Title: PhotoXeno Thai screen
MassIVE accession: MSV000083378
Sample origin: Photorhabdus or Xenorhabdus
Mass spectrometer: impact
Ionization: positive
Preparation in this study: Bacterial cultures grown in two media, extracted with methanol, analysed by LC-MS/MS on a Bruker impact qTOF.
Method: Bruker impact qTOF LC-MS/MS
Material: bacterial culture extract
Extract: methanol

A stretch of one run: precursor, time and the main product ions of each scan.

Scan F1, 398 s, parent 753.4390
|Mass|intensity|
|---:|---:|
|751.428|2|
|638.352|3|
|573.351|2|
|537.299|2|
|523.816|2|
|459.262|2|
|409.243|2|
|362.198|3|
|361.195|21|
|360.192|100|
|308.196|4|
|264.143|5|
|263.139|41|
|230.114|2|
|229.154|4|
|211.144|5|
|197.128|4|
|195.113|4|
|183.149|3|
|169.133|3|
|167.118|3|
|126.054|5|

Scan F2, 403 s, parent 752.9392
|Mass|intensity|
|---:|---:|
|573.346|3|
|459.260|3|
|362.195|3|
|361.195|19|
|360.192|100|
|326.204|2|
|264.142|3|
|263.139|10|
|229.154|2|
|211.143|3|

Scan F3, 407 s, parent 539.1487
|Mass|intensity|
|---:|---:|
|495.162|8|
|406.133|16|
|388.122|12|
|363.145|6|
|362.142|26|
|360.126|29|
|336.090|11|
|328.153|7|
|319.082|6|
|318.080|29|
|316.137|6|
|301.071|6|
|300.069|27|
|292.100|15|
|291.087|9|
|290.084|63|
|284.164|8|
|282.148|11|
|274.091|9|
|272.074|24|
|262.091|5|
|256.096|13|
|254.063|10|
|250.143|6|
|246.095|7|
|244.080|13|
|243.125|8|
|238.086|18|
|229.122|16|
|213.115|12|
|212.108|19|
|200.071|5|
|157.065|5|
|136.042|38|
|135.029|6|
|134.026|100|

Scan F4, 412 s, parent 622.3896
|Mass|intensity|
|---:|---:|
|622.391|49|
|492.315|32|
|487.324|13|
|431.174|15|
|430.186|11|
|408.169|13|
|390.155|12|
|388.256|42|
|384.225|17|
|360.194|14|
|359.089|11|
|285.156|12|
|275.172|18|
|261.161|17|
|258.143|13|
|257.163|19|
|250.145|15|
|244.127|13|
|233.165|41|
|232.135|12|
|230.115|15|
|229.153|70|
|215.143|13|
|215.106|14|
|213.123|11|
|199.141|11|
|188.143|11|
|186.086|41|
|183.159|19|
|172.061|11|
|147.112|18|
|147.075|21|
|130.048|11|
|129.101|20|
|120.080|100|
|116.070|27|

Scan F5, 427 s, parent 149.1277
|Mass|intensity|
|---:|---:|
|132.054|11|
|129.043|15|
|122.969|11|
|121.036|10|
|120.044|17|
|118.924|9|
|118.039|18|
|114.997|17|
|110.983|21|
|110.047|9|
|107.058|8|
|106.995|11|
|105.069|21|
|105.046|10|
|104.992|17|
|104.056|29|
|104.028|10|
|103.053|100|
|102.012|13|
|101.994|17|
|98.069|15|

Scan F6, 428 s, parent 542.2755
|Mass|intensity|
|---:|---:|
|542.272|11|
|528.788|9|
|528.284|21|
|486.244|8|
|485.737|21|
|475.218|14|
|474.274|6|
|473.275|8|
|468.745|10|
|437.714|11|
|437.207|19|
|399.205|6|
|392.173|7|
|376.225|5|
|365.220|15|
|360.194|6|
|342.183|8|
|338.227|6|
|337.221|12|
|330.163|5|
|326.205|7|
|324.157|6|
|312.157|8|
|284.160|15|
|229.155|32|
|213.088|12|
|211.143|12|
|197.129|5|
|187.107|8|
|183.149|27|
|155.080|6|
|136.075|45|
|132.100|9|
|120.079|13|
|117.072|8|
|116.070|100|

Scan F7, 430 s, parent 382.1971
|Mass|intensity|
|---:|---:|
|382.197|57|
|340.160|21|
|337.146|36|
|336.201|30|
|320.174|18|
|319.131|30|
|308.973|34|
|303.100|21|
|295.122|32|
|294.150|20|
|293.155|23|
|283.119|19|
|279.142|36|
|277.123|40|
|277.085|45|
|267.138|30|
|266.129|21|
|251.109|37|
|245.166|31|
|240.128|18|
|236.082|21|
|230.962|19|
|225.092|38|
|224.080|18|
|214.987|28|
|210.148|22|
|169.076|18|
|154.986|27|
|152.946|19|
|146.094|23|
|136.975|100|
|134.956|26|
|123.044|20|
|120.080|21|
|116.070|25|
|114.090|22|

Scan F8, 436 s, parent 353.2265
|Mass|intensity|
|---:|---:|
|353.231|100|
|351.191|27|
|350.218|15|
|349.169|13|
|339.124|13|
|312.069|17|
|291.126|13|
|278.039|14|
|268.107|13|
|254.153|12|
|246.123|16|
|240.079|12|
|236.183|13|
|227.118|13|
|223.121|13|
|221.159|13|
|221.073|21|
|215.934|22|
|215.038|14|
|202.077|16|
|195.118|15|
|186.133|12|
|186.040|18|
|165.070|14|
|156.082|13|
|155.041|35|
|147.114|14|
|146.056|15|
|145.162|15|
|143.110|16|
|134.955|14|
|125.095|20|
|101.997|13|
|101.064|14|
|100.086|17|
|95.059|12|

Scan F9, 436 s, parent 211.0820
|Mass|intensity|
|---:|---:|
|194.078|10|
|193.076|68|
|192.068|9|
|170.078|11|
|169.076|100|
|168.067|10|
|167.060|22|
|166.065|6|
|154.072|5|
|142.064|6|
|140.049|14|
|139.053|2|
|138.127|2|
|116.055|3|
|115.053|30|
|114.090|2|
|98.059|6|

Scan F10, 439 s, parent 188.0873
|Mass|intensity|
|---:|---:|
|176.108|17|
|165.071|7|
|164.128|9|
|164.107|74|
|163.085|100|
|150.092|26|
|144.080|15|
|143.074|8|
|137.108|7|
|137.075|7|
|136.123|10|
|136.075|12|
|135.090|10|
|128.961|9|
|128.069|17|
|127.053|9|
|122.098|7|
|122.058|11|
|121.086|9|
|120.080|29|
|118.941|12|
|118.064|31|
|116.980|7|
|116.948|7|
|115.984|8|
|115.053|26|
|114.975|8|
|108.079|32|
|106.065|7|
|105.067|10|
|103.053|9|
|100.930|14|
|100.074|9|
|98.959|8|
|98.059|9|
|97.968|29|

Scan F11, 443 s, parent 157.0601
|Mass|intensity|
|---:|---:|
|155.060|22|
|145.063|2|
|130.067|3|
|129.067|14|
|129.045|3|
|128.061|100|
|127.054|17|
|117.070|4|
|116.975|3|
|115.053|9|
|106.990|4|
|105.046|3|
|103.052|3|
|102.045|4|

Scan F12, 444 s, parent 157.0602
|Mass|intensity|
|---:|---:|
|155.061|25|
|145.064|6|
|131.085|3|
|129.068|21|
|128.061|100|
|127.053|19|
|126.048|5|
|125.011|2|
|120.065|2|
|118.059|2|
|117.933|2|
|117.069|6|
|117.056|3|
|116.976|4|
|116.059|4|
|115.052|6|
|106.991|4|
|104.057|5|
|103.053|3|
|102.045|9|
|100.944|3|
|100.033|2|

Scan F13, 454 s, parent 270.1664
|Mass|intensity|
|---:|---:|
|268.061|19|
|225.088|24|
|222.054|25|
|201.052|19|
|196.012|21|
|194.989|21|
|194.080|20|
|193.133|48|
|192.120|21|
|191.117|73|
|172.170|55|
|164.106|100|
|163.086|29|
|162.054|34|
|157.097|16|
|157.064|19|
|152.002|16|
|150.951|18|
|150.093|25|
|146.024|18|
|144.987|17|
|136.973|22|
|132.044|18|
|130.999|22|
|130.106|17|
|129.101|59|
|123.085|26|
|123.043|19|
|121.075|17|
|116.031|36|
|107.011|37|
|105.046|25|
|105.034|27|
|99.006|21|
|97.967|36|
|95.083|46|

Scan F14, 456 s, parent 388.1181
|Mass|intensity|
|---:|---:|
|386.125|43|
|385.123|100|
|368.097|10|
|343.265|5|
|342.138|6|
|341.131|31|
|339.115|14|
|326.114|6|
|322.085|13|
|309.175|5|
|308.989|6|
|296.113|12|
|268.079|7|
|266.117|8|
|264.086|5|
|252.912|5|
|250.087|12|
|248.971|10|
|243.196|7|
|230.961|15|
|228.049|14|
|220.042|7|
|214.990|17|
|195.116|5|
|187.022|5|
|167.036|5|
|158.092|5|
|154.986|10|
|149.022|19|
|148.030|6|
|147.026|44|
|138.967|7|
|136.973|76|
|134.955|8|
|131.083|11|
|105.034|6|

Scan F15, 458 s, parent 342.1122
|Mass|intensity|
|---:|---:|
|328.226|38|
|299.094|15|
|294.795|23|
|286.207|13|
|273.105|15|
|227.104|15|
|224.073|14|
|220.090|18|
|212.991|13|
|210.075|14|
|206.064|13|
|205.019|14|
|195.066|16|
|192.017|13|
|188.145|15|
|187.924|15|
|181.074|14|
|179.963|20|
|170.059|19|
|168.989|22|
|167.090|14|
|166.997|13|
|161.960|16|
|150.951|13|
|142.992|32|
|142.095|17|
|134.956|100|
|133.947|17|
|128.070|12|
|127.968|14|
|125.001|28|
|123.118|14|
|120.080|22|
|116.910|18|
|105.069|30|
|99.001|12|

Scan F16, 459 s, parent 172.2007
|Mass|intensity|
|---:|---:|
|169.075|18|
|168.100|11|
|167.946|18|
|155.060|18|
|145.063|13|
|132.077|13|
|130.063|25|
|130.005|11|
|129.069|45|
|128.062|100|
|127.050|14|
|126.088|14|
|125.001|11|
|124.061|11|
|124.018|13|
|118.943|11|
|118.911|11|
|117.036|16|
|116.971|15|
|115.052|52|
|112.007|16|
|111.081|25|
|110.102|13|
|110.063|13|
|109.100|22|
|108.069|16|
|107.988|13|
|107.084|11|
|106.992|20|
|106.054|21|
|103.056|12|
|101.097|17|
|98.068|10|
|97.996|22|
|97.964|11|
|95.046|10|

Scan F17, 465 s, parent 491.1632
|Mass|intensity|
|---:|---:|
|463.161|5|
|358.132|7|
|357.132|25|
|356.132|100|
|355.122|12|
|354.115|56|
|325.158|5|
|324.190|12|
|324.160|45|
|322.142|25|
|314.087|8|
|309.135|6|
|308.127|20|
|306.147|6|
|299.122|5|
|295.120|8|
|291.098|8|
|284.126|5|
|283.124|6|
|273.157|5|
|266.078|7|
|233.115|6|
|226.081|5|
|220.103|8|
|219.023|6|
|211.145|12|
|199.106|5|
|185.131|5|
|170.064|5|
|166.089|7|
|136.021|5|
|135.027|5|
|134.026|34|
|120.078|5|
|116.069|8|
|104.982|5|

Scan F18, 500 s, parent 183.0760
|Mass|intensity|
|---:|---:|
|181.066|12|
|165.069|93|
|163.059|8|
|162.950|7|
|156.088|9|
|155.084|87|
|155.060|34|
|154.965|7|
|154.072|24|
|153.069|85|
|152.061|54|
|149.131|9|
|143.050|6|
|141.068|12|
|139.051|16|
|138.122|9|
|135.091|7|
|130.069|5|
|129.068|59|
|129.045|7|
|128.939|8|
|128.061|100|
|127.975|5|
|127.057|14|
|126.967|11|
|118.943|6|
|116.056|23|
|115.053|76|
|107.083|13|
|107.012|6|
|101.038|6|
|101.001|15|
|100.931|11|
|98.966|7|
|97.992|7|
|97.967|21|

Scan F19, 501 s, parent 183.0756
|Mass|intensity|
|---:|---:|
|181.065|9|
|168.058|5|
|166.073|9|
|165.071|95|
|164.063|10|
|156.088|22|
|155.085|98|
|155.060|36|
|154.076|62|
|153.069|100|
|152.061|49|
|145.063|7|
|142.076|9|
|141.069|18|
|140.061|9|
|130.072|12|
|129.069|69|
|128.937|7|
|128.061|73|
|127.054|33|
|126.966|13|
|126.044|7|
|125.070|5|
|124.966|4|
|116.970|6|
|116.058|16|
|115.053|92|
|110.975|4|
|107.042|7|
|106.049|5|
|105.043|11|
|103.955|6|
|100.931|4|
|97.967|15|
|97.064|9|
|95.014|6|

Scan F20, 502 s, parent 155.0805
|Mass|intensity|
|---:|---:|
|155.084|48|
|153.103|5|
|153.069|66|
|152.063|27|
|151.054|7|
|150.956|5|
|150.049|5|
|149.919|4|
|145.065|12|
|142.083|10|
|141.950|3|
|141.069|3|
|139.058|3|
|135.034|4|
|134.979|6|
|129.068|24|
|129.046|10|
|128.087|4|
|128.062|100|
|127.054|30|
|126.046|20|
|117.959|4|
|116.978|5|
|116.060|13|
|115.053|77|
|113.073|4|
|107.949|3|
|106.989|4|
|105.045|8|
|103.049|3|
|102.045|8|
|101.038|3|
|100.991|3|
|99.990|8|
|98.012|4|
|96.994|5|

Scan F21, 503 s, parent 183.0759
|Mass|intensity|
|---:|---:|
|181.063|16|
|168.057|7|
|167.081|5|
|166.073|14|
|165.069|89|
|163.053|5|
|156.086|14|
|156.062|4|
|155.084|100|
|155.059|48|
|154.076|26|
|153.069|89|
|152.062|29|
|151.055|4|
|145.063|7|
|143.083|7|
|142.074|5|
|141.070|39|
|140.061|6|
|139.053|8|
|130.075|4|
|129.069|45|
|129.042|6|
|128.949|4|
|128.061|66|
|127.974|7|
|127.053|30|
|126.967|12|
|126.045|6|
|116.057|8|
|115.074|4|
|115.053|94|
|111.079|4|
|105.044|4|
|97.966|10|
|97.064|6|

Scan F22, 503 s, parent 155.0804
|Mass|intensity|
|---:|---:|
|153.069|67|
|152.929|6|
|152.089|4|
|152.061|18|
|151.055|8|
|147.925|5|
|145.065|9|
|143.074|3|
|141.070|5|
|139.039|5|
|131.001|3|
|129.068|37|
|129.043|14|
|128.061|100|
|127.960|4|
|127.120|4|
|127.052|31|
|126.045|10|
|124.020|4|
|116.975|11|
|116.060|9|
|115.053|67|
|114.968|3|
|114.128|4|
|114.044|5|
|113.963|6|
|109.065|4|
|108.062|5|
|106.999|16|
|106.066|4|
|105.045|3|
|103.053|4|
|102.046|3|
|101.038|6|
|100.943|4|
|97.968|5|

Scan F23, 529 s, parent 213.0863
|Mass|intensity|
|---:|---:|
|211.076|3|
|198.068|2|
|197.061|3|
|195.079|6|
|194.074|4|
|185.097|2|
|179.061|5|
|178.074|5|
|177.069|17|
|176.062|15|
|169.064|2|
|167.085|23|
|166.077|17|
|165.070|67|
|155.085|2|
|155.059|3|
|153.066|9|
|152.061|56|
|151.054|9|
|143.085|2|
|141.069|9|
|136.047|5|
|135.044|59|
|129.068|9|
|128.062|12|
|121.028|9|
|117.069|3|
|115.053|10|
|109.027|9|
|108.051|8|
|107.048|100|
|105.034|5|
|104.060|5|
|103.053|28|
|98.059|4|
|95.048|3|

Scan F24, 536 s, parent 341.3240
|Mass|intensity|
|---:|---:|
|341.327|100|
|338.269|6|
|324.306|8|
|301.064|6|
|299.304|14|
|283.281|8|
|282.279|7|
|254.972|6|
|240.232|5|
|239.076|8|
|237.116|5|
|221.989|5|
|220.088|12|
|204.044|8|
|203.102|6|
|192.087|5|
|176.967|6|
|171.980|5|
|171.025|6|
|168.986|6|
|167.112|7|
|152.068|5|
|147.898|5|
|142.989|6|
|141.069|6|
|136.953|6|
|134.954|36|
|131.001|7|
|129.949|5|
|129.122|6|
|129.101|38|
|128.117|31|
|128.068|8|
|125.001|6|
|112.045|5|
|111.091|19|

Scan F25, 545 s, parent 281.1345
|Mass|intensity|
|---:|---:|
|236.113|2|
|235.112|5|
|221.091|16|
|220.088|100|
|219.080|4|
|205.100|10|
|205.063|3|
|204.090|8|
|203.086|24|
|202.076|15|
|193.097|15|
|192.135|3|
|192.093|70|
|191.086|27|
|190.939|2|
|190.078|4|
|178.078|3|
|166.995|4|
|147.111|3|
|143.049|2|
|142.040|5|
|136.930|2|
|135.080|4|
|133.063|4|
|130.057|2|
|123.006|3|
|119.084|4|
|119.058|3|
|115.052|5|
|114.046|2|
|109.100|4|
|107.084|15|
|105.069|5|
|105.032|6|
|103.053|2|
|95.083|5|

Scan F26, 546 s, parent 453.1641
|Mass|intensity|
|---:|---:|
|453.168|100|
|423.138|9|
|372.205|9|
|342.665|10|
|330.114|9|
|327.885|13|
|323.183|9|
|319.061|10|
|306.000|9|
|304.009|9|
|280.982|9|
|279.047|9|
|269.133|9|
|265.167|9|
|253.960|9|
|252.048|12|
|241.183|9|
|233.050|9|
|216.072|9|
|213.121|9|
|211.138|18|
|208.120|9|
|204.898|8|
|202.082|9|
|201.104|11|
|194.047|19|
|185.080|9|
|176.033|14|
|152.944|12|
|136.060|9|
|132.977|15|
|119.086|10|
|116.085|12|
|116.068|10|
|107.084|8|
|101.948|8|

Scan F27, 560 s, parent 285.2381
|Mass|intensity|
|---:|---:|
|271.134|16|
|228.068|17|
|222.096|36|
|221.092|89|
|220.087|71|
|215.955|19|
|213.939|23|
|211.146|23|
|205.095|36|
|204.092|30|
|203.081|31|
|202.078|39|
|198.093|18|
|194.100|23|
|193.097|100|
|192.090|57|
|191.085|69|
|190.072|18|
|189.070|22|
|180.081|17|
|173.063|20|
|170.060|21|
|165.068|20|
|152.945|43|
|150.955|21|
|142.077|25|
|142.042|20|
|138.932|15|
|134.978|25|
|128.937|17|
|123.117|29|
|115.052|31|
|111.124|16|
|109.107|25|
|105.070|22|
|95.083|32|

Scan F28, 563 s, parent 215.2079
|Mass|intensity|
|---:|---:|
|213.069|15|
|212.083|17|
|210.127|16|
|192.099|21|
|191.084|56|
|190.079|17|
|189.106|20|
|189.068|23|
|177.064|19|
|172.206|23|
|172.131|19|
|169.078|15|
|162.944|17|
|155.076|19|
|154.109|18|
|154.077|37|
|153.087|21|
|152.962|16|
|146.022|19|
|145.961|14|
|142.045|15|
|138.127|19|
|135.052|14|
|134.954|44|
|128.057|15|
|121.078|13|
|120.988|20|
|118.941|19|
|115.056|23|
|114.089|15|
|107.064|28|
|103.900|17|
|102.951|15|
|100.076|26|
|98.058|100|
|97.103|14|

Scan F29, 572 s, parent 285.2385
|Mass|intensity|
|---:|---:|
|285.241|33|
|221.090|60|
|220.087|52|
|217.949|13|
|215.955|35|
|213.943|17|
|211.146|13|
|208.947|14|
|205.092|21|
|204.138|16|
|204.091|20|
|203.080|41|
|200.865|12|
|197.952|12|
|197.107|13|
|196.931|13|
|195.945|28|
|193.098|63|
|192.092|100|
|191.085|49|
|190.075|19|
|180.908|32|
|172.913|20|
|171.984|12|
|162.907|12|
|154.951|13|
|137.922|15|
|136.930|22|
|133.063|15|
|109.099|22|
|107.081|18|
|106.045|12|
|105.032|21|
|98.982|19|
|97.100|13|
|95.084|33|

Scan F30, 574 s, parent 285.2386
|Mass|intensity|
|---:|---:|
|285.239|16|
|271.982|24|
|232.086|14|
|222.094|14|
|221.090|72|
|220.115|15|
|220.087|100|
|215.953|15|
|213.955|28|
|211.143|38|
|210.919|15|
|209.138|15|
|208.931|14|
|204.089|57|
|203.084|45|
|195.104|19|
|193.094|42|
|192.091|88|
|191.085|21|
|180.913|23|
|180.079|18|
|172.915|20|
|167.084|14|
|165.156|24|
|165.067|17|
|154.074|16|
|150.962|14|
|145.061|17|
|136.929|27|
|134.975|34|
|131.105|21|
|127.054|17|
|115.056|20|
|105.030|17|
|101.966|18|
|95.085|28|

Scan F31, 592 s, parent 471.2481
|Mass|intensity|
|---:|---:|
|447.180|6|
|432.221|20|
|431.217|100|
|429.171|5|
|413.207|11|
|351.251|4|
|312.261|6|
|311.258|29|
|195.004|10|
|176.992|3|
|145.996|3|
|136.932|2|
|120.965|12|
|95.084|2|

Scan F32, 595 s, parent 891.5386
|Mass|intensity|
|---:|---:|
|474.261|3|
|463.257|4|
|462.261|12|
|454.285|3|
|453.280|16|
|452.332|2|
|452.276|100|
|442.286|4|
|441.280|22|
|440.276|84|
|435.267|3|
|434.265|16|
|423.269|4|
|422.264|16|
|419.218|8|
|391.225|5|
|380.228|3|
|379.225|8|
|312.260|12|
|311.258|66|
|300.260|14|
|299.258|68|
|280.262|5|
|268.262|3|
|216.062|9|
|155.010|7|
|142.024|3|

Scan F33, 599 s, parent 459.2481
|Mass|intensity|
|---:|---:|
|435.182|3|
|421.227|2|
|420.220|16|
|419.217|100|
|402.210|4|
|401.205|9|
|339.252|3|
|300.262|5|
|299.258|24|
|285.241|4|
|195.003|13|
|176.993|3|
|164.009|2|
|145.998|2|
|120.965|10|
|95.084|3|

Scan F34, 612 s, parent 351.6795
|Mass|intensity|
|---:|---:|
|331.687|8|
|331.188|17|
|330.686|54|
|328.942|8|
|322.683|13|
|322.181|57|
|321.680|94|
|313.171|19|
|312.675|100|
|307.691|9|
|304.172|9|
|303.668|26|
|299.165|12|
|295.164|9|
|291.147|9|
|290.163|12|
|284.139|20|
|282.143|9|
|275.134|11|
|269.120|8|
|267.138|12|
|260.158|10|
|247.131|10|
|242.116|11|
|234.147|12|
|230.135|11|
|211.099|8|
|207.089|8|
|196.086|16|
|192.112|7|
|190.017|7|
|187.102|8|
|170.024|11|
|165.061|8|
|149.048|8|
|131.048|9|

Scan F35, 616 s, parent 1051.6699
|Mass|intensity|
|---:|---:|
|765.483|2|
|609.377|4|
|608.377|5|
|587.442|3|
|587.401|13|
|586.486|3|
|586.394|29|
|570.185|4|
|559.405|3|
|558.399|5|
|542.367|3|
|488.270|15|
|474.314|3|
|473.312|7|
|471.283|2|
|467.297|15|
|466.294|100|
|449.281|5|
|448.280|12|
|445.228|3|
|439.328|4|
|405.240|5|
|393.157|2|
|375.250|4|
|374.246|8|
|327.243|2|
|326.275|12|
|326.242|4|
|325.273|50|
|294.279|9|
|261.159|3|
|251.233|3|
|233.166|2|
|216.063|5|
|199.178|3|
|198.055|2|

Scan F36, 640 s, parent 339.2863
|Mass|intensity|
|---:|---:|
|337.693|56|
|336.274|13|
|329.696|13|
|329.187|40|
|328.690|100|
|320.185|27|
|319.684|90|
|311.181|13|
|310.678|34|
|275.126|15|
|272.146|18|
|271.983|12|
|271.112|14|
|267.144|12|
|264.156|12|
|254.134|26|
|244.115|14|
|241.135|11|
|232.156|12|
|228.098|11|
|220.087|19|
|216.117|13|
|212.094|12|
|204.113|18|
|203.095|21|
|200.070|12|
|194.088|19|
|192.084|16|
|184.082|13|
|180.066|13|
|174.055|13|
|147.111|20|
|141.051|19|
|130.084|31|
|120.079|13|
|95.083|18|

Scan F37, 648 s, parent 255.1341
|Mass|intensity|
|---:|---:|
|213.091|100|
|210.964|10|
|195.116|14|
|191.089|12|
|180.085|13|
|177.069|44|
|177.014|11|
|175.035|11|
|173.905|11|
|167.075|60|
|166.098|13|
|166.063|9|
|165.069|22|
|154.983|9|
|154.067|11|
|152.977|10|
|152.061|34|
|138.127|16|
|137.992|10|
|137.952|10|
|136.930|9|
|136.046|14|
|135.044|78|
|134.955|14|
|128.107|11|
|125.071|10|
|123.046|27|
|120.997|10|
|120.937|9|
|109.075|10|
|109.028|10|
|107.048|46|
|104.930|17|
|103.054|15|
|101.951|20|
|95.083|21|

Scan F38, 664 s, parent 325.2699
|Mass|intensity|
|---:|---:|
|322.260|74|
|267.197|31|
|237.115|32|
|234.056|32|
|210.975|31|
|203.037|65|
|202.009|37|
|200.029|31|
|193.027|36|
|192.959|29|
|187.217|41|
|186.859|36|
|186.220|100|
|184.984|41|
|175.036|35|
|171.092|41|
|167.952|36|
|164.943|56|
|156.142|36|
|155.954|35|
|154.073|50|
|152.950|38|
|151.006|50|
|140.995|33|
|139.983|31|
|138.915|35|
|136.930|37|
|134.954|63|
|133.102|49|
|133.034|50|
|131.002|38|
|121.099|100|
|109.098|31|
|107.085|51|
|101.069|33|
|95.083|45|

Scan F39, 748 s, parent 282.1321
|Mass|intensity|
|---:|---:|
|253.128|4|
|252.126|100|
|243.120|19|
|241.123|5|
|234.114|5|
|233.105|4|
|231.121|31|
|229.123|22|
|226.101|4|
|223.120|22|
|222.116|84|
|221.107|10|
|220.089|16|
|216.115|7|
|215.107|29|
|214.100|33|
|209.109|6|
|208.098|19|
|207.092|32|
|206.085|11|
|205.102|6|
|203.085|7|
|202.099|5|
|202.077|6|
|201.094|9|
|200.083|22|
|199.078|8|
|195.092|4|
|194.084|9|
|193.095|4|
|193.076|6|
|192.092|21|
|191.086|8|
|187.077|11|
|186.072|4|
|180.079|5|

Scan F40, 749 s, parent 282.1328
|Mass|intensity|
|---:|---:|
|253.130|6|
|252.126|100|
|243.119|9|
|241.123|4|
|234.114|4|
|233.106|3|
|231.120|23|
|229.123|18|
|228.094|2|
|226.100|2|
|223.121|16|
|222.115|54|
|221.107|6|
|220.089|9|
|216.115|4|
|215.106|23|
|214.100|13|
|209.106|8|
|208.100|9|
|207.091|22|
|206.085|7|
|203.085|3|
|202.098|4|
|202.077|2|
|201.092|8|
|200.083|11|
|199.078|4|
|195.092|2|
|194.084|5|
|193.079|3|
|192.094|6|
|191.085|4|
|188.089|2|
|187.077|3|
|186.075|2|
|180.076|2|

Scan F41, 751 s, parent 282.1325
|Mass|intensity|
|---:|---:|
|264.125|4|
|259.133|4|
|253.129|7|
|252.126|100|
|250.129|3|
|243.120|14|
|242.130|4|
|241.123|15|
|231.120|13|
|229.123|13|
|223.121|6|
|222.115|26|
|220.088|8|
|216.114|2|
|215.107|8|
|214.099|3|
|209.105|2|
|207.091|2|
|201.092|2|
|192.092|2|

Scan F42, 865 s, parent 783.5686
|Mass|intensity|
|---:|---:|
|414.269|12|
|413.266|56|
|395.304|3|
|394.301|23|
|393.297|100|
|301.141|4|

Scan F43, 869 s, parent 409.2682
|Mass|intensity|
|---:|---:|
|407.321|3|
|407.284|5|
|407.250|4|
|406.343|6|
|392.148|2|
|380.250|3|
|369.209|4|
|352.170|3|
|345.038|2|
|302.145|14|
|301.141|100|
|300.859|3|
|253.071|3|
|236.145|3|
|218.086|4|
|215.120|2|
|213.107|2|
|202.041|3|
|189.015|31|
|186.051|3|
|184.889|2|
|175.036|10|
|171.005|29|
|154.067|3|
|136.009|3|
|135.116|2|
|135.002|8|
|134.035|2|
|107.966|3|
